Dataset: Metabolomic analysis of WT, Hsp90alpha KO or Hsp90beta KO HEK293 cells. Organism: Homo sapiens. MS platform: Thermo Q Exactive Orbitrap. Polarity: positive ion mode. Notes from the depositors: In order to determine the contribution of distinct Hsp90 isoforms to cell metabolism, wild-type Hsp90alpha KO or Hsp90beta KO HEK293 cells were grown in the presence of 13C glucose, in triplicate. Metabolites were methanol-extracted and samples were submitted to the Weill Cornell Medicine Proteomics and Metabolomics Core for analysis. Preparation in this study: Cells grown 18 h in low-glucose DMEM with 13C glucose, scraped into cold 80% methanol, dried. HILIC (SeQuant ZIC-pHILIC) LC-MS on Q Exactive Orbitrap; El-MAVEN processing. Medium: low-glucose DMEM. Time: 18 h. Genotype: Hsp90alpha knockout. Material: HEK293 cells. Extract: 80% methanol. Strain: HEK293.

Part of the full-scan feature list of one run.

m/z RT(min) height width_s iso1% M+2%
400.083 6.46 5.0e4 11 - -
148.075 6.46 5.0e4 16 - -
699.269 6.46 4.2e4 10 - -
256.096 6.46 4.1e4 15 - -
155.734 6.46 3.6e4 11 - -
759.196 6.46 3.2e4 9 - -
282.142 6.46 3.0e4 10 - -
246.110 6.46 2.9e4 11 - -
422.065 6.46 2.9e4 12 - -
663.131 6.46 2.8e4 12 - -
410.138 6.48 3.6e5 14 25 -
188.068 6.48 3.4e5 11 - -
167.083 6.48 3.4e5 15 - -
397.110 6.48 2.9e5 15 23 -
144.081 6.48 2.3e5 15 14 -
118.065 6.48 1.7e5 15 - -
353.146 6.48 1.4e5 9 19 -
103.054 6.48 1.3e5 14 - -
394.160 6.48 7.2e4 14 33 -
245.059 6.48 6.7e4 22 - -
429.132 6.48 6.5e4 16 - -
261.120 6.48 4.7e4 20 - -
482.088 6.48 4.6e4 20 - -
455.069 6.48 4.2e4 16 - -
158.037 6.48 4.1e4 41 - -
743.224 6.48 4.0e4 11 - -
302.009 6.48 3.1e4 9 - -
152.047 6.48 3.0e4 25 - -
369.111 6.50 3.9e5 15 22 -
131.049 6.50 3.2e5 15 11 -
391.093 6.50 3.2e5 19 26 -
175.119 6.50 1.5e5 32 - -
289.103 6.50 1.5e5 17 - -
540.194 6.50 1.3e5 12 53 -
305.080 6.50 1.2e5 19 19 -
76.076 6.50 8.1e4 15 - -
250.050 6.50 7.9e4 17 - -
413.155 6.50 7.6e4 12 31 -
77.038 6.50 6.3e4 7 - -
260.160 6.50 5.5e4 16 - -
243.170 6.50 4.7e4 15 - -
104.061 6.50 4.5e4 14 - -
173.092 6.50 4.4e4 35 - -
765.214 6.50 4.3e4 12 - -
155.081 6.50 3.8e4 56 - -
106.046 6.50 3.4e4 10 - -
193.095 6.50 3.3e4 11 - -
727.254 6.50 3.2e4 11 - -
113.107 6.50 3.2e4 12 - -
343.036 6.50 3.0e4 17 - -
225.196 6.50 3.0e4 32 - -
721.246 6.50 3.0e4 10 - -
155.737 6.50 3.0e4 12 - -
377.174 6.50 2.8e4 10 - -
556.172 6.52 2.1e5 16 - -
237.086 6.52 1.1e5 15 - -
579.157 6.52 6.9e4 15 - -
416.142 6.52 5.9e4 15 - -
125.107 6.52 4.7e4 52 - -
172.116 6.52 4.5e4 28 - -
245.149 6.52 4.3e4 15 - -
330.008 6.52 3.6e4 23 - -
248.076 6.52 3.3e4 17 - -
166.092 6.54 4.2e5 10 14 -
148.097 6.54 2.6e5 17 - -
166.102 6.54 6.6e4 12 - -
421.137 6.54 4.1e4 16 - -
172.075 6.54 4.0e4 14 - -
188.176 6.54 3.5e4 7 - -
146.165 6.54 3.0e4 52 - -
308.055 6.54 2.8e4 14 - -
181.014 6.54 2.8e4 25 - -
203.102 6.56 6.9e4 16 - -
166.062 6.56 5.5e4 16 - -
225.084 6.56 4.9e4 16 - -
215.093 6.56 4.7e4 13 - -
183.974 6.56 3.6e4 34 - -
124.024 6.56 3.4e4 11 - -
331.002 6.56 3.2e4 95 - -
169.096 6.58 4.9e4 22 - -
270.005 6.58 3.0e4 22 - -
500.206 6.60 1.9e5 10 26 -
484.228 6.60 1.1e5 10 51 -
458.210 6.60 5.5e4 15 - -
506.210 6.60 5.2e4 11 - -
329.181 6.60 3.8e4 18 - -
199.169 6.60 3.7e4 45 - -
436.228 6.62 8.2e4 15 - -
164.070 6.62 7.1e4 18 - -
544.170 6.62 7.0e4 13 54 -
522.188 6.62 7.0e4 7 - -
281.085 6.62 3.9e4 11 - -
376.153 6.64 3.3e5 17 22 -
360.176 6.64 6.9e4 7 - -
127.072 6.64 6.6e4 11 - -
379.170 6.64 5.7e4 10 - -
336.130 6.64 4.8e4 13 - -
528.192 6.64 4.4e4 7 - -
132.094 6.66 3.0e5 10 - -
146.980 6.66 1.1e5 8 - -
